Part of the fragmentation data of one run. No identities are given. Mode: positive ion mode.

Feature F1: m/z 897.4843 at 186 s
peak 249.113 100, peak 250.115 14, peak 181.048 11, peak 219.101 9, peak 187.076 6, peak 267.125 5, peak 220.106 5, peak 189.088 5, peak 237.113 4

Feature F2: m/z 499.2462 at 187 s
peak 181.050 100, peak 151.040 84, peak 239.133 43, peak 213.085 40, peak 267.153 40, peak 149.098 39, peak 255.126 39, peak 268.156 39, peak 140.050 38, peak 153.055 37, peak 339.104 34, peak 337.137 31, peak 137.060 30, peak 185.080 30, peak 67.062 28, peak 187.072 28, peak 321.742 28, peak 341.170 28, peak 243.119 27, peak 297.162 26, peak 323.162 26, peak 363.128 25

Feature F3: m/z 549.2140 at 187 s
peak 307.154 100, peak 267.160 77, peak 167.073 64, peak 309.127 48, peak 291.118 44, peak 281.136 38, peak 307.114 35, peak 277.095 34, peak 145.107 33, peak 268.083 30, peak 121.101 30, peak 181.051 29, peak 323.143 28, peak 365.083 28, peak 192.145 28, peak 187.075 27, peak 206.055 27, peak 293.145 26, peak 305.138 26, peak 309.166 26, peak 122.111 26, peak 249.113 24

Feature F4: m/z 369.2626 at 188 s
peak 367.209 100, peak 367.175 39, peak 181.079 24, peak 351.214 23, peak 211.095 21, peak 195.092 19, peak 107.052 18, peak 217.086 17, peak 234.086 17, peak 122.058 16, peak 253.165 16, peak 152.004 15, peak 130.156 15, peak 175.120 15, peak 349.199 14, peak 111.052 14, peak 116.070 14, peak 181.049 14, peak 145.018 14, peak 306.183 14, peak 350.212 14, peak 173.055 13

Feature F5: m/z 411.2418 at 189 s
peak 251.128 100, peak 124.079 66, peak 393.229 60, peak 161.095 50, peak 391.207 48, peak 395.209 48, peak 409.217 48, peak 157.136 44, peak 167.031 43, peak 229.116 42, peak 132.085 41, peak 145.066 41, peak 121.043 40, peak 124.045 40, peak 138.080 39, peak 197.075 39, peak 200.068 39, peak 181.085 38, peak 194.834 38, peak 136.075 38, peak 273.091 38, peak 72.964 37

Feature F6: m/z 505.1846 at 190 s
peak 177.164 100, peak 121.103 41, peak 265.139 40, peak 107.085 39, peak 178.168 33, peak 213.183 25, peak 265.104 25, peak 95.086 23, peak 181.053 22, peak 195.173 22, peak 137.132 18, peak 214.190 16, peak 162.027 16, peak 267.157 15, peak 209.115 15, peak 261.116 15, peak 281.132 15, peak 127.042 14, peak 321.139 14, peak 365.085 13, peak 93.067 13, peak 165.090 12

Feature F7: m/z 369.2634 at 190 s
peak 367.209 100, peak 148.051 95, peak 218.127 79, peak 351.208 75, peak 236.138 73, peak 219.134 62, peak 367.174 54, peak 149.059 44, peak 175.078 35, peak 136.048 33, peak 120.058 31, peak 138.037 29, peak 132.103 26, peak 119.083 25, peak 352.213 25, peak 135.091 24, peak 279.123 24, peak 76.073 24, peak 109.082 24, peak 339.709 23, peak 151.118 22, peak 349.204 22

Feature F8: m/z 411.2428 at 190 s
peak 109.064 100, peak 409.219 73, peak 119.087 66, peak 107.085 65, peak 251.121 65, peak 198.057 59, peak 219.027 59, peak 409.194 56, peak 156.081 50, peak 177.050 47, peak 161.031 47, peak 180.075 46, peak 194.083 45, peak 91.054 44, peak 207.094 44, peak 136.071 43, peak 123.015 41, peak 123.046 41, peak 149.098 41, peak 159.079 41, peak 319.058 41, peak 347.149 41

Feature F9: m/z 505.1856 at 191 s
peak 177.164 100, peak 265.142 79, peak 265.107 48, peak 267.156 36, peak 307.151 35, peak 181.049 35, peak 137.063 31, peak 107.089 28, peak 265.177 24, peak 121.100 24, peak 137.133 24, peak 162.101 22, peak 195.173 21, peak 149.127 20, peak 261.113 20, peak 178.166 18, peak 182.054 18, peak 213.188 17, peak 95.081 17, peak 137.099 17, peak 266.110 17, peak 98.975 17

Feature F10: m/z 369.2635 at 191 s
peak 236.138 100, peak 148.051 99, peak 218.128 92, peak 367.209 63, peak 162.064 22, peak 176.079 21, peak 219.132 19, peak 149.056 18, peak 237.140 15, peak 225.078 13, peak 249.093 13, peak 142.968 12, peak 212.058 12, peak 349.199 12, peak 67.020 11, peak 250.139 11, peak 133.067 11, peak 135.085 11, peak 182.104 11, peak 312.320 11, peak 167.077 11, peak 243.175 11

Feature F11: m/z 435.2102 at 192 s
peak 181.050 100, peak 167.070 62, peak 260.152 27, peak 187.072 22, peak 201.054 22, peak 355.117 21, peak 122.064 19, peak 196.069 18, peak 107.049 18, peak 417.150 18, peak 225.091 17, peak 265.145 17, peak 267.155 17, peak 152.046 16, peak 182.051 16, peak 235.092 15, peak 221.077 14, peak 123.044 14, peak 175.076 14, peak 218.055 14, peak 340.094 14, peak 153.050 14

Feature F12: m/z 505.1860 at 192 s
peak 267.157 100, peak 177.164 71, peak 265.142 69, peak 107.085 24, peak 265.103 23, peak 181.049 23, peak 307.147 20, peak 178.165 16, peak 249.109 16, peak 221.080 15, peak 121.102 15, peak 165.071 15, peak 195.176 13, peak 140.050 12, peak 291.117 12, peak 407.206 12, peak 193.083 12, peak 193.059 12, peak 281.134 11, peak 181.123 11, peak 204.068 11, peak 177.059 11

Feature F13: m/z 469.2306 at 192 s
peak 191.082 100, peak 307.132 49, peak 267.158 43, peak 173.071 36, peak 192.086 26, peak 175.086 22, peak 147.093 18, peak 325.140 17, peak 311.145 17, peak 231.111 17, peak 268.158 16, peak 449.214 16, peak 225.106 15, peak 398.140 15, peak 451.266 15, peak 467.253 14, peak 181.048 14, peak 211.071 13, peak 451.234 13, peak 290.131 13, peak 251.122 12, peak 249.145 12

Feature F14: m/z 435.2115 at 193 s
peak 181.050 100, peak 260.149 57, peak 157.065 30, peak 167.069 30, peak 267.156 23, peak 145.067 23, peak 221.077 22, peak 233.080 21, peak 182.056 21, peak 153.056 20, peak 201.053 20, peak 151.069 20, peak 175.085 20, peak 268.156 19, peak 141.063 19, peak 115.055 18, peak 251.128 17, peak 333.127 17, peak 173.057 16, peak 435.217 15, peak 146.052 15, peak 329.114 15

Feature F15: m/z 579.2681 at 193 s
peak 167.070 100, peak 181.049 46, peak 387.142 35, peak 267.158 32, peak 173.061 24, peak 417.151 15, peak 168.073 15, peak 235.096 12, peak 335.155 11, peak 577.231 11, peak 233.083 10, peak 182.052 10, peak 265.138 10, peak 205.088 8, peak 337.160 8, peak 145.061 7, peak 388.151 7, peak 323.149 7, peak 249.111 6, peak 339.180 6, peak 123.044 6, peak 268.160 6

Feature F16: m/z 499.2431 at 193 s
peak 181.050 100, peak 267.154 15, peak 182.053 13, peak 155.069 8, peak 268.156 7, peak 325.089 7, peak 123.048 6, peak 125.076 6, peak 199.059 6, peak 142.024 6, peak 153.056 6, peak 239.059 5, peak 352.207 5, peak 167.070 5, peak 273.027 5, peak 249.147 5, peak 178.008 5, peak 204.955 4, peak 57.079 4, peak 147.078 4, peak 218.771 4, peak 251.133 4

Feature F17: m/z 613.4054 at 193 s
peak 369.223 100, peak 267.157 61, peak 367.209 58, peak 181.050 55, peak 367.173 50, peak 268.160 32, peak 309.161 31, peak 325.191 30, peak 349.202 27, peak 335.158 26, peak 371.234 26, peak 297.172 20, peak 137.057 19, peak 167.068 19, peak 151.039 18, peak 370.225 18, peak 161.096 17, peak 110.034 17, peak 327.142 16, peak 105.142 16, peak 212.079 15, peak 53.959 15

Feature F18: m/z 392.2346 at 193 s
peak 260.150 100, peak 160.062 29, peak 172.063 21, peak 261.152 17, peak 189.065 13, peak 186.078 9, peak 173.067 9, peak 242.142 6, peak 262.153 4

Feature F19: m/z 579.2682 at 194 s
peak 267.153 100, peak 167.070 71, peak 181.049 65, peak 173.061 46, peak 168.074 43, peak 339.176 43, peak 307.154 28, peak 249.105 25, peak 577.223 25, peak 145.068 25, peak 175.079 23, peak 234.079 22, peak 219.069 22, peak 233.081 21, peak 335.156 20, peak 261.083 19, peak 289.060 18, peak 293.152 18, peak 325.202 17, peak 417.166 17, peak 287.062 17, peak 317.128 16

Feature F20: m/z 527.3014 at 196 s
peak 267.157 100, peak 137.060 44, peak 181.050 21, peak 163.074 20, peak 268.160 14, peak 335.095 13, peak 395.202 13, peak 133.067 9, peak 281.137 8, peak 396.204 8, peak 295.131 8, peak 231.071 7, peak 147.044 6, peak 156.089 6, peak 177.085 6, peak 365.137 6, peak 151.039 6, peak 283.146 6, peak 327.159 6, peak 105.078 5, peak 122.033 5, peak 325.097 5

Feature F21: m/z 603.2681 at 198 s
peak 181.047 100, peak 440.151 82, peak 441.150 63, peak 260.108 54, peak 137.062 38, peak 582.308 38, peak 277.145 33, peak 189.057 32, peak 265.143 31, peak 267.159 29, peak 185.043 28, peak 168.073 28, peak 259.063 28, peak 191.138 27, peak 425.115 27, peak 337.127 26, peak 147.084 26, peak 340.172 25, peak 259.090 25, peak 321.156 25, peak 121.096 23, peak 475.136 21

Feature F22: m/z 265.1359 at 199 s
peak 115.054 100, peak 190.062 73, peak 117.070 48, peak 156.057 46, peak 173.059 42, peak 102.046 41, peak 145.064 40, peak 227.128 28, peak 217.083 28, peak 171.102 26, peak 129.070 24, peak 128.059 22, peak 147.044 21, peak 175.074 20, peak 107.084 18, peak 249.148 17, peak 159.045 17, peak 191.061 16, peak 160.049 16, peak 127.055 16, peak 132.056 15, peak 189.046 15

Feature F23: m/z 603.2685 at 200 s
peak 260.103 100, peak 181.052 86, peak 307.153 52, peak 339.170 43, peak 285.126 43, peak 182.056 36, peak 117.066 33, peak 341.191 32, peak 440.139 29, peak 197.088 29, peak 291.114 26, peak 203.077 26, peak 331.111 25, peak 441.143 24, peak 107.053 22, peak 301.091 22, peak 151.041 21, peak 286.134 21, peak 341.157 21, peak 167.074 20, peak 205.082 20, peak 217.165 20

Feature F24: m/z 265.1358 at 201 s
peak 190.063 100, peak 115.054 79, peak 147.044 50, peak 156.056 45, peak 102.046 42, peak 217.085 39, peak 145.064 38, peak 128.063 30, peak 117.070 28, peak 173.061 26, peak 175.041 16, peak 130.040 15, peak 144.057 15, peak 127.055 14, peak 129.066 12, peak 202.063 12, peak 103.055 11, peak 131.050 11, peak 91.054 11, peak 118.073 11, peak 171.102 10, peak 116.060 9

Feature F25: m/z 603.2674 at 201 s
peak 440.145 100, peak 181.049 54, peak 441.152 52, peak 185.042 46, peak 307.154 41, peak 182.051 40, peak 173.062 37, peak 167.069 30, peak 260.103 30, peak 331.118 30, peak 425.114 30, peak 442.155 27, peak 217.087 26, peak 193.087 25, peak 285.133 25, peak 339.177 22, peak 275.067 22, peak 154.066 21, peak 335.168 20, peak 109.063 20, peak 201.009 20, peak 321.127 20

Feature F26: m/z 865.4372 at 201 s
peak 603.206 100, peak 285.130 40, peak 604.206 25, peak 286.133 7, peak 440.146 7, peak 605.206 6, peak 291.116 6, peak 441.150 5, peak 606.216 4, peak 181.049 4

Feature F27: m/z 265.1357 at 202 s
peak 115.055 100, peak 190.062 61, peak 156.058 42, peak 147.043 39, peak 173.060 33, peak 145.064 33, peak 128.062 29, peak 130.040 25, peak 117.069 25, peak 102.046 25, peak 132.058 24, peak 217.086 23, peak 131.049 20, peak 103.055 19, peak 91.055 18, peak 116.061 17, peak 144.055 16, peak 175.037 16, peak 147.085 13, peak 119.052 11, peak 155.062 11, peak 127.054 11

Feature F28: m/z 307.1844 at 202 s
peak 105.067 100, peak 165.069 81, peak 251.138 71, peak 219.033 66, peak 116.064 63, peak 128.064 62, peak 145.917 62, peak 158.102 62, peak 255.139 59, peak 185.089 58, peak 234.180 57, peak 93.071 56, peak 114.092 56, peak 132.092 56, peak 143.085 56, peak 144.068 56, peak 150.100 56, peak 181.054 56, peak 134.104 53, peak 161.140 53, peak 290.186 52, peak 125.039 51

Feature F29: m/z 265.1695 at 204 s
peak 115.054 100, peak 190.061 79, peak 209.118 58, peak 128.061 55, peak 173.061 53, peak 129.071 46, peak 156.057 45, peak 131.052 44, peak 117.068 41, peak 116.058 39, peak 147.046 36, peak 217.085 29, peak 127.054 26, peak 175.040 23, peak 191.072 23, peak 145.069 23, peak 141.074 22, peak 167.107 22, peak 191.108 22, peak 173.102 21, peak 133.065 21, peak 157.062 20

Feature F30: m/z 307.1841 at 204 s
peak 289.137 100, peak 305.142 55, peak 249.150 53, peak 215.057 36, peak 291.150 35, peak 130.070 34, peak 160.074 32, peak 145.068 31, peak 185.078 31, peak 164.089 30, peak 189.065 29, peak 182.095 28, peak 147.058 28, peak 157.104 27, peak 194.113 27, peak 209.057 27, peak 151.164 27, peak 153.023 27, peak 210.105 26, peak 213.145 26, peak 110.038 26, peak 278.289 26

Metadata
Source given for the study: LapTop
Instrument: maXis
Study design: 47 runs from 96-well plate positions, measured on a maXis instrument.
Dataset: LapTop v2
MassIVE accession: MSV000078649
